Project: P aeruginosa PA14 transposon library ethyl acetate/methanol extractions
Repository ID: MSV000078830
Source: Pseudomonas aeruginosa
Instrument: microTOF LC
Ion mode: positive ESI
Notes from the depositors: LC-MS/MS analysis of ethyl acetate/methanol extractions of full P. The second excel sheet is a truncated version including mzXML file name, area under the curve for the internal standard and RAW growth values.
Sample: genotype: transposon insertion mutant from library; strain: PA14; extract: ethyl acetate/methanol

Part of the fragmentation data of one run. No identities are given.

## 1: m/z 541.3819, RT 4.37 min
|mz|rel. int. (%)|
|:-:|:-:|
|270.1865|100|
|272.2024|74|
|271.1899|26|
|273.2067|7|
|322.3438|4|
|331.1810|4|
|264.0467|3|

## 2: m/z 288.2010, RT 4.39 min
|mz|rel. int. (%)|
|:-:|:-:|
|288.1979|100|
|159.0688|53|
|286.1813|41|
|198.0926|19|
|184.0769|18|
|186.0879|18|
|162.0575|18|
|172.0781|16|
|175.0650|13|
|158.0613|12|

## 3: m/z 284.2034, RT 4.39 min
|mz|rel. int. (%)|
|:-:|:-:|
|198.0921|100|
|184.0765|67|
|159.0691|45|
|162.0542|36|
|186.0586|34|
|183.0700|29|
|185.0834|28|
|158.0620|22|
|199.0962|18|
|172.0776|17|

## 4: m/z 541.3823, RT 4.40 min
|mz|rel. int. (%)|
|:-:|:-:|
|270.1882|100|
|272.2020|66|
|271.1895|32|
|273.2047|8|
|286.1751|5|
|424.4704|4|
|437.1843|4|
|167.0182|4|
|270.0265|3|
|315.9333|3|

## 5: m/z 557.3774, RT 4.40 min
|mz|rel. int. (%)|
|:-:|:-:|
|270.1868|100|
|286.1814|74|
|272.2007|66|
|288.1979|29|
|271.1886|17|
|287.1870|13|
|289.1973|10|
|273.2051|10|
|162.0554|7|
|198.0882|5|

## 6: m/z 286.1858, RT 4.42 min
|mz|rel. int. (%)|
|:-:|:-:|
|286.1828|100|
|159.0699|51|
|198.0929|46|
|184.0764|44|
|162.0569|21|
|183.0706|21|
|175.0641|17|
|172.0761|17|
|158.0609|17|
|185.0833|12|

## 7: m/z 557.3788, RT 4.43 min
|mz|rel. int. (%)|
|:-:|:-:|
|286.1823|100|
|270.1872|85|
|272.2017|59|
|288.1959|29|
|271.1913|22|
|273.2056|16|
|287.1883|10|
|459.4921|7|
|284.2003|7|
|269.0314|5|

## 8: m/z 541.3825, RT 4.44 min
|mz|rel. int. (%)|
|:-:|:-:|
|272.2010|100|
|270.1869|98|
|273.2005|22|
|271.1913|18|
|286.1917|6|
|159.0671|6|
|395.4623|6|
|274.2104|6|
|404.4747|5|
|160.0655|5|

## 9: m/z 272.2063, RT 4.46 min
|mz|rel. int. (%)|
|:-:|:-:|
|272.2034|100|
|159.0702|40|
|270.1872|36|
|184.0775|30|
|172.0771|23|
|185.0839|20|
|186.0893|7|
|173.0803|7|
|160.0738|6|
|168.0834|5|

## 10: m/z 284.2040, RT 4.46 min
|mz|rel. int. (%)|
|:-:|:-:|
|198.0903|100|
|186.0567|100|
|284.2036|97|
|175.0633|61|
|172.0797|44|
|184.0754|44|
|159.0677|42|
|212.1055|31|
|162.0548|30|
|173.0839|23|

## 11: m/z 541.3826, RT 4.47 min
|mz|rel. int. (%)|
|:-:|:-:|
|270.1884|100|
|272.2030|95|
|271.1937|24|
|273.2037|10|
|185.0853|8|
|274.2077|6|
|174.0848|4|
|332.8649|4|
|246.9226|4|
|484.0077|4|

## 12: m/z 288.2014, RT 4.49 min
|mz|rel. int. (%)|
|:-:|:-:|
|288.1979|100|
|159.0693|44|
|175.0637|27|
|186.0882|19|
|286.1863|13|
|162.0561|12|
|172.0783|12|
|188.0726|10|
|147.0663|6|
|158.0610|6|

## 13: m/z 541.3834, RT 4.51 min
|mz|rel. int. (%)|
|:-:|:-:|
|270.1871|100|
|272.2022|61|
|271.1912|22|
|273.2039|9|

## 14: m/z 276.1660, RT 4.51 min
|mz|rel. int. (%)|
|:-:|:-:|
|273.2062|100|
|274.1952|95|
|175.0664|33|
|160.0725|28|
|159.0680|23|
|161.0739|18|
|174.0831|14|
|147.0695|12|
|188.0746|10|
|173.0818|9|

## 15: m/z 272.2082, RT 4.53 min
|mz|rel. int. (%)|
|:-:|:-:|
|272.2064|100|
|159.0717|30|
|172.0787|21|
|270.1886|10|
|184.0782|10|
|185.0844|6|
|160.0749|4|
|173.0840|4|
|186.0919|3|
|168.0820|1|

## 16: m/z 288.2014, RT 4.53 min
|mz|rel. int. (%)|
|:-:|:-:|
|288.1994|100|
|159.0698|28|
|186.0908|11|
|175.0638|10|
|162.0567|9|
|172.0774|6|
|286.1850|3|
|188.0734|3|
|270.1860|3|
|158.0622|3|

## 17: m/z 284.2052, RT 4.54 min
|mz|rel. int. (%)|
|:-:|:-:|
|159.0696|100|
|186.0589|96|
|188.0742|77|
|175.0661|70|
|172.0777|62|
|185.0861|55|
|162.0544|40|
|174.0564|39|
|184.0771|36|
|198.0935|28|

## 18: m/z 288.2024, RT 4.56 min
|mz|rel. int. (%)|
|:-:|:-:|
|288.1986|100|
|159.0698|37|
|186.0921|13|
|162.0573|10|
|172.0777|8|
|175.0635|8|
|160.0715|4|
|158.0612|3|
|270.1868|3|
|173.0838|2|

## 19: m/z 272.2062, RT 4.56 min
|mz|rel. int. (%)|
|:-:|:-:|
|272.2035|100|
|159.0697|43|
|270.1868|26|
|172.0767|15|
|184.0772|14|
|185.0826|12|
|160.0741|8|
|186.0898|7|
|173.0830|5|
|168.0836|3|

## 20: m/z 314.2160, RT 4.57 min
|mz|rel. int. (%)|
|:-:|:-:|
|314.2130|100|
|159.0688|34|
|184.0746|29|
|172.0770|28|
|198.0998|14|
|175.0612|14|
|162.0568|14|
|185.0847|13|
|212.1133|12|
|174.0573|11|

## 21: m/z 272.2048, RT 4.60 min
|mz|rel. int. (%)|
|:-:|:-:|
|272.2037|100|
|270.1871|35|
|159.0698|32|
|172.0774|23|
|184.0773|21|
|185.0828|17|
|186.0864|6|
|175.0653|6|
|176.0671|5|
|160.0750|4|

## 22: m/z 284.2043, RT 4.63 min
|mz|rel. int. (%)|
|:-:|:-:|
|186.0580|100|
|175.0637|87|
|284.2054|63|
|146.0624|48|
|184.0787|32|
|174.0566|17|
|172.0754|16|
|159.0722|15|
|200.0683|14|
|198.0910|12|

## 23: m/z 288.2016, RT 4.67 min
|mz|rel. int. (%)|
|:-:|:-:|
|288.1980|100|
|175.0641|37|
|286.1843|11|
|188.0711|10|
|186.0579|8|
|147.0688|6|
|176.0666|4|
|189.0782|4|
|146.0614|3|
|159.0703|3|

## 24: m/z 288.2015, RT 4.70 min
|mz|rel. int. (%)|
|:-:|:-:|
|288.1986|100|
|175.0649|37|
|286.1859|14|
|186.0556|8|
|188.0724|8|
|147.0687|6|
|176.0693|4|
|146.0594|3|
|189.0783|2|
|187.0652|2|

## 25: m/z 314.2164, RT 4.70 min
|mz|rel. int. (%)|
|:-:|:-:|
|314.2119|100|
|159.0687|50|
|184.0765|33|
|172.0777|19|
|175.0660|15|
|188.0739|15|
|198.0898|15|
|185.0821|14|
|196.0755|12|
|162.0549|12|

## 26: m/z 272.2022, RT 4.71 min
|mz|rel. int. (%)|
|:-:|:-:|
|272.1988|100|
|159.0682|32|
|270.1868|22|
|184.0743|19|
|185.0865|12|
|172.0787|12|
|175.0608|11|
|147.0664|11|
|186.0845|9|
|160.0715|9|

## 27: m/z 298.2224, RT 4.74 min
|mz|rel. int. (%)|
|:-:|:-:|
|298.2196|100|
|172.0776|36|
|159.0699|35|
|173.0832|11|
|296.2029|5|
|160.0740|5|
|186.0926|3|
|198.0926|3|
|184.0762|3|
|185.0829|2|

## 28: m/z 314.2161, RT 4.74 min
|mz|rel. int. (%)|
|:-:|:-:|
|314.2149|100|
|159.0703|42|
|172.0768|20|
|175.0637|19|
|184.0771|17|
|198.0885|13|
|162.0577|9|
|174.0545|9|
|296.2005|9|
|158.0582|9|

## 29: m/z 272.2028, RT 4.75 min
|mz|rel. int. (%)|
|:-:|:-:|
|272.2003|100|
|159.0685|71|
|270.1910|55|
|184.0750|55|
|172.0762|39|
|175.0686|35|
|185.0815|29|
|228.0988|8|
|168.0823|7|
|173.0875|7|

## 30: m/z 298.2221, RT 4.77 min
|mz|rel. int. (%)|
|:-:|:-:|
|298.2184|100|
|159.0701|31|
|172.0766|26|
|296.2003|9|
|173.0827|6|
|184.0757|6|
|160.0744|6|
|186.0940|4|
|185.0833|4|
|210.0930|3|

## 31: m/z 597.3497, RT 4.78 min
|mz|rel. int. (%)|
|:-:|:-:|
|314.2115|100|
|298.2146|14|
|310.1848|11|
|284.2169|11|
|329.1386|9|
|297.2080|9|
|394.4106|9|
|162.0553|8|
|246.1121|8|
|387.1780|8|

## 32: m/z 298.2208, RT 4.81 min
|mz|rel. int. (%)|
|:-:|:-:|
|298.2179|100|
|296.2013|45|
|159.0695|34|
|172.0762|30|
|210.0922|19|
|184.0760|14|
|160.0770|11|
|185.0853|10|
|211.0996|9|
|173.0834|9|

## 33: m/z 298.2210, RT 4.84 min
|mz|rel. int. (%)|
|:-:|:-:|
|298.2171|100|
|159.0699|36|
|172.0765|20|
|185.0841|14|
|160.0744|14|
|184.0757|12|
|186.0928|8|
|173.0842|7|
|198.0969|6|
|296.2026|5|

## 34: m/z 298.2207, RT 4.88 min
|mz|rel. int. (%)|
|:-:|:-:|
|298.2183|100|
|159.0707|32|
|184.0772|26|
|172.0785|20|
|185.0832|15|
|210.0954|9|
|186.0953|8|
|296.2021|7|
|158.0638|6|
|173.0808|6|

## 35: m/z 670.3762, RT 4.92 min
|mz|rel. int. (%)|
|:-:|:-:|
|315.1068|100|
|381.2604|88|
|503.2486|47|
|153.1288|23|
|527.3240|21|
|85.0253|19|
|537.2159|19|
|357.1781|17|
|171.1372|15|
|173.0269|15|

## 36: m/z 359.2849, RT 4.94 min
|mz|rel. int. (%)|
|:-:|:-:|
|153.1281|100|
|135.1231|37|
|107.0861|19|
|93.0728|17|
|95.0802|14|
|97.0654|13|
|154.1219|11|
|171.1372|10|
|189.0433|9|
|235.1183|9|

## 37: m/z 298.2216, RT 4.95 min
|mz|rel. int. (%)|
|:-:|:-:|
|298.2181|100|
|159.0700|28|
|184.0766|21|
|172.0789|16|
|185.0843|15|
|186.0909|10|
|168.0813|5|
|160.0712|4|
|173.0875|3|
|198.0918|3|

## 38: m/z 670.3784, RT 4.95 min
|mz|rel. int. (%)|
|:-:|:-:|
|381.2599|100|
|315.1027|62|
|527.3193|31|
|537.2236|31|
|409.1734|25|
|503.2445|21|
|129.0557|19|
|169.0439|17|
|561.2889|16|
|185.0141|15|

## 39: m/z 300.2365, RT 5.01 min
|mz|rel. int. (%)|
|:-:|:-:|
|300.2341|100|
|298.2183|67|
|159.0696|30|
|184.0766|29|
|172.0773|18|
|185.0839|12|
|160.0728|5|
|168.0832|4|
|173.0885|3|
|198.0942|3|

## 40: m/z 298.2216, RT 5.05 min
|mz|rel. int. (%)|
|:-:|:-:|
|298.2178|100|
|184.0772|32|
|159.0691|32|
|185.0844|23|
|172.0777|21|
|186.0887|9|
|168.0841|6|
|173.0836|6|
|198.0922|5|
|160.0727|3|

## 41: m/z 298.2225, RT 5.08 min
|mz|rel. int. (%)|
|:-:|:-:|
|298.2198|100|
|184.0785|46|
|159.0701|32|
|185.0842|23|
|172.0767|21|
|186.0923|9|
|168.0809|5|
|160.0744|4|
|173.0823|4|
|198.0925|3|

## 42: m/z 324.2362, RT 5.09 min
|mz|rel. int. (%)|
|:-:|:-:|
|324.2325|100|
|159.0700|40|
|198.0924|39|
|184.0757|37|
|172.0758|31|
|186.0926|14|
|199.0967|14|
|210.0912|12|
|160.0778|10|
|185.0831|10|

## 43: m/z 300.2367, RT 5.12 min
|mz|rel. int. (%)|
|:-:|:-:|
|300.2339|100|
|298.2186|49|
|159.0696|22|
|185.0830|11|
|184.0769|10|
|172.0792|8|
|186.0882|6|
|198.0907|5|
|160.0699|4|
|158.0609|3|

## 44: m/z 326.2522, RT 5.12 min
|mz|rel. int. (%)|
|:-:|:-:|
|326.2498|100|
|324.2343|73|
|172.0765|29|
|159.0683|29|
|184.0759|27|
|198.0911|12|
|185.0857|11|
|199.1034|9|
|173.0853|8|
|200.1073|7|

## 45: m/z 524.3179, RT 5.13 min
|mz|rel. int. (%)|
|:-:|:-:|
|357.1880|100|
|381.2628|53|
|211.1343|39|
|305.1281|23|
|287.1208|21|
|85.0312|16|
|263.0462|16|
|379.2465|15|
|245.1108|14|
|245.0235|12|

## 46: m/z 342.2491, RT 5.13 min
|mz|rel. int. (%)|
|:-:|:-:|
|159.0686|100|
|340.2294|64|
|214.0901|31|
|198.0901|29|
|184.0769|26|
|196.0780|25|
|172.0819|20|
|244.1363|15|
|227.0953|15|
|176.0750|14|

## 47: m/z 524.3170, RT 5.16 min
|mz|rel. int. (%)|
|:-:|:-:|
|381.2610|100|
|357.1916|67|
|211.1302|40|
|171.1394|21|
|245.1092|21|
|263.1151|16|
|373.2222|14|
|287.1170|13|
|185.0142|10|
|305.1231|10|

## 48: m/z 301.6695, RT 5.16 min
|mz|rel. int. (%)|
|:-:|:-:|
|159.0691|100|
|172.0766|62|
|184.0761|23|
|186.0517|23|
|175.0648|17|
|191.9815|16|
|200.0726|15|
|299.2261|15|
|201.0593|15|
|160.0688|13|

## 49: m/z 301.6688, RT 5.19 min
|mz|rel. int. (%)|
|:-:|:-:|
|175.0615|100|
|172.0699|82|
|159.0721|65|
|299.2265|65|
|146.0558|64|
|188.0737|55|
|186.1011|45|
|147.0667|36|
|184.9811|36|
|221.1122|35|

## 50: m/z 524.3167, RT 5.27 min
|mz|rel. int. (%)|
|:-:|:-:|
|211.1333|100|
|381.2599|74|
|357.1919|35|
|85.0312|25|
|305.1262|25|
|415.2272|21|
|287.1195|17|
|159.0000|14|
|245.1081|14|
|227.0952|13|

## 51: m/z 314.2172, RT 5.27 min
|mz|rel. int. (%)|
|:-:|:-:|
|314.2147|100|
|175.0655|65|
|263.1151|48|
|245.1064|44|
|188.0730|40|
|227.0928|38|
|203.0506|27|
|174.0607|26|
|172.0743|21|
|185.0806|20|

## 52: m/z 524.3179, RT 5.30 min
|mz|rel. int. (%)|
|:-:|:-:|
|381.2605|100|
|357.1874|55|
|211.1331|26|
|85.0311|24|
|287.1176|16|
|245.1053|15|
|331.1408|15|
|317.1286|14|
|191.0214|13|
|177.0054|13|

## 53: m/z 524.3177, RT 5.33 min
|mz|rel. int. (%)|
|:-:|:-:|
|211.1293|100|
|381.2612|88|
|357.1905|84|
|263.0424|30|
|287.1185|27|
|433.2480|26|
|153.1292|23|
|415.2328|22|
|245.1066|20|
|173.0173|20|

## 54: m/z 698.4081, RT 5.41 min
|mz|rel. int. (%)|
|:-:|:-:|
|409.2953|100|
|315.1107|95|
|555.3533|59|
|503.2485|49|
|245.0458|26|
|531.2715|26|
|537.2196|24|
|203.0207|23|
|263.0409|23|
|85.0267|22|

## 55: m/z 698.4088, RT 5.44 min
|mz|rel. int. (%)|
|:-:|:-:|
|315.1083|100|
|409.2892|75|
|85.0312|19|
|503.2510|19|
|263.0393|17|
|555.3589|16|
|257.1018|14|
|357.1851|14|
|391.0966|14|
|169.0520|13|

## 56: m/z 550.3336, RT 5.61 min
|mz|rel. int. (%)|
|:-:|:-:|
|407.2716|100|
|357.1892|59|
|211.1346|54|
|203.0208|19|
|409.1734|16|
|129.0571|14|
|329.1409|14|
|313.1323|13|
|263.0514|13|
|287.1264|13|

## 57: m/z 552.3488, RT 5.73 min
|mz|rel. int. (%)|
|:-:|:-:|
|409.2939|100|
|211.1277|79|
|461.2694|33|
|443.2601|31|
|357.1981|29|
|239.1721|26|
|385.2241|25|
|191.0730|22|
|185.0766|20|
|300.0938|20|

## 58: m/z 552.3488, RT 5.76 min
|mz|rel. int. (%)|
|:-:|:-:|
|357.1834|100|
|409.2920|93|
|239.1599|49|
|211.1316|37|
|372.2361|30|
|245.0328|27|
|282.0224|26|
|135.1145|25|
|153.1449|25|
|385.2162|24|

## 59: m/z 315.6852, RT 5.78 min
|mz|rel. int. (%)|
|:-:|:-:|
|188.0716|100|
|175.0653|88|
|186.0579|57|
|296.3350|55|
|189.0752|46|
|166.0803|39|
|176.0838|39|
|231.0603|38|
|167.0016|36|
|190.0788|33|

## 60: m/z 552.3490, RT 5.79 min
|mz|rel. int. (%)|
|:-:|:-:|
|409.2896|100|
|357.1879|54|
|211.1303|40|
|385.2149|34|
|263.0430|28|
|239.1774|27|
|285.2111|24|
|283.2553|22|
|435.7059|20|
|286.1808|20|

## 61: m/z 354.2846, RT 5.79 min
|mz|rel. int. (%)|
|:-:|:-:|
|354.2811|100|
|172.0786|32|
|159.0716|13|
|277.2160|5|
|202.9802|5|
|257.1733|5|
|270.1931|5|
|352.2569|5|
|199.0941|5|
|83.0504|5|

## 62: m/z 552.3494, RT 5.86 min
|mz|rel. int. (%)|
|:-:|:-:|
|409.2946|100|
|357.1832|100|
|263.0456|73|
|211.1304|57|
|239.1715|47|
|245.0408|39|
|315.1498|36|
|153.1284|34|
|305.1365|33|
|129.0571|25|

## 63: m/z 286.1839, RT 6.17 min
|mz|rel. int. (%)|
|:-:|:-:|
|286.1804|100|
|186.0561|78|
|175.0616|53|
|188.0710|21|
|189.0834|20|
|187.0607|10|
|147.0688|10|
|162.0555|10|
|212.1259|9|
|146.0631|9|

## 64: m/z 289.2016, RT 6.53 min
|mz|rel. int. (%)|
|:-:|:-:|
|175.0648|100|
|289.2004|54|
|287.1893|23|
|286.1767|21|
|146.0638|19|
|186.0567|14|
|147.0689|13|
|187.0613|11|
|171.9052|10|
|205.7686|9|

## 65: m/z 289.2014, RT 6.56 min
|mz|rel. int. (%)|
|:-:|:-:|
|175.0668|100|
|176.0679|82|
|289.2021|75|
|287.1843|67|
|186.0599|59|
|286.1888|34|
|188.0767|30|
|187.0562|24|
|147.0669|22|
|130.0654|19|

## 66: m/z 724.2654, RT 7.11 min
|mz|rel. int. (%)|
|:-:|:-:|
|683.2313|100|
|685.2292|38|
|684.2369|37|
|667.2015|11|
|686.2339|9|
|669.1995|8|
|399.0722|6|
|333.0336|5|
|415.1035|4|
|627.1633|4|

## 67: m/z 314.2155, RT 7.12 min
|mz|rel. int. (%)|
|:-:|:-:|
|314.2157|100|
|175.0637|56|
|186.0564|30|
|146.0606|23|
|200.0663|19|
|188.0705|16|
|162.0470|16|
|189.0802|15|
|172.0848|15|
|214.0888|14|

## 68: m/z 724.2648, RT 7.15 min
|mz|rel. int. (%)|
|:-:|:-:|
|683.2327|100|
|685.2345|37|
|667.2042|23|
|684.2379|19|
|415.1128|10|
|686.2335|9|
|669.2163|9|
|721.3644|8|
|359.0531|7|
|399.0758|7|

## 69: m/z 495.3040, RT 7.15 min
|mz|rel. int. (%)|
|:-:|:-:|
|495.3001|100|
|368.3488|15|
|174.1438|14|
|218.0900|12|
|453.4047|12|
|454.3416|10|
|456.3547|10|
|226.1262|9|
|210.0883|9|
|455.3476|9|

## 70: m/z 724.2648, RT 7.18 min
|mz|rel. int. (%)|
|:-:|:-:|
|683.2319|100|
|684.2276|40|
|685.2316|38|
|686.2241|22|
|667.1982|21|
|669.1890|15|
|333.0402|9|
|701.2433|9|
|401.0716|8|
|415.1091|7|

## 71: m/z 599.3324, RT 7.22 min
|mz|rel. int. (%)|
|:-:|:-:|
|599.3259|100|
|260.1651|46|
|261.1666|5|
|130.1596|2|
|286.1656|2|
|411.1666|1|
|597.5223|1|

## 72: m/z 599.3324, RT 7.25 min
|mz|rel. int. (%)|
|:-:|:-:|
|599.3265|100|
|260.1654|54|
|261.1696|5|
|288.1923|4|
|211.0814|3|
|286.1751|3|
|252.0370|3|
|597.5889|2|
|175.0786|2|
|212.0938|2|

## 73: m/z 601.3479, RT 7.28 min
|mz|rel. int. (%)|
|:-:|:-:|
|601.3401|100|
|599.3287|10|
|260.1637|5|
|288.1967|3|
|261.1703|3|
|314.2108|3|
|329.2457|2|
|262.1746|2|
|433.2466|2|
|598.4125|2|

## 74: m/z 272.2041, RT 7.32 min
|mz|rel. int. (%)|
|:-:|:-:|
|272.2026|100|
|270.1863|32|
|185.0834|31|
|159.0697|27|
|172.0788|23|
|184.0737|21|
|175.0638|20|
|146.0556|16|
|160.0734|10|
|188.0700|10|

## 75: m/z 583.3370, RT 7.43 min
|mz|rel. int. (%)|
|:-:|:-:|
|583.3339|100|
|497.2755|28|
|539.3206|15|
|177.1170|7|
|314.2055|7|
|298.2773|7|
|300.2043|7|
|579.4332|7|
|530.3910|6|
|369.3401|6|

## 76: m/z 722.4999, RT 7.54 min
|mz|rel. int. (%)|
|:-:|:-:|
|685.4406|100|
|607.3899|42|
|495.2664|39|
|551.3276|39|
|439.2089|21|
|686.4460|19|
|608.4007|15|
|663.4614|12|
|383.1555|10|
|440.2187|10|

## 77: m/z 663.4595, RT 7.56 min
|mz|rel. int. (%)|
|:-:|:-:|
|495.2667|100|
|551.3287|63|
|439.2047|62|
|383.1442|31|
|607.3900|31|
|552.3362|30|
|496.2717|25|
|440.2083|20|
|608.3977|13|
|327.0819|11|

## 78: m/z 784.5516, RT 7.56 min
|mz|rel. int. (%)|
|:-:|:-:|
|122.0974|100|
|123.0992|27|
|124.0906|15|
|495.2644|8|
|663.4373|6|
|551.3228|5|
|125.0911|4|
|384.1496|4|
|608.3820|3|
|439.2108|3|

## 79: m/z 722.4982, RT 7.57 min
|mz|rel. int. (%)|
|:-:|:-:|
|685.4359|100|
|495.2719|33|
|607.3846|27|
|551.3295|26|
|496.2705|15|
|439.1997|12|
|686.4397|12|
|552.3322|9|
|440.2159|8|
|608.3992|8|

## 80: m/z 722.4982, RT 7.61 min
|mz|rel. int. (%)|
|:-:|:-:|
|685.4324|100|
|551.3257|17|
|495.2588|16|
|607.3892|15|
|383.1490|12|
|686.4369|12|
|439.2051|7|
|496.2813|7|
|552.3182|6|
|663.4470|6|

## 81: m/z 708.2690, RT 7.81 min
|mz|rel. int. (%)|
|:-:|:-:|
|667.2356|100|
|668.2386|42|
|669.2294|38|
|651.2055|12|
|670.2399|12|
|383.0820|10|
|671.2197|8|
|685.2496|8|
|385.0786|8|
|333.0586|8|

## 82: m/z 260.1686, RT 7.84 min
|mz|rel. int. (%)|
|:-:|:-:|
|260.1680|100|
|175.0634|54|
|188.0692|14|
|147.0686|12|
|186.0574|12|
|146.0601|12|
|159.0715|8|
|176.0726|7|
|189.0786|6|
|162.0614|5|

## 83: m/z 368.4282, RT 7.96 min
|mz|rel. int. (%)|
|:-:|:-:|
|368.4239|100|
|325.3447|12|
|188.0715|7|
|324.3755|6|
|155.1124|5|

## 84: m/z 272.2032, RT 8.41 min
|mz|rel. int. (%)|
|:-:|:-:|
|272.2015|100|
|159.0690|45|
|185.0880|26|
|270.1905|23|
|184.0749|19|
|172.0793|17|
|186.0842|9|
|175.0612|9|
|160.0729|8|
|202.1230|8|
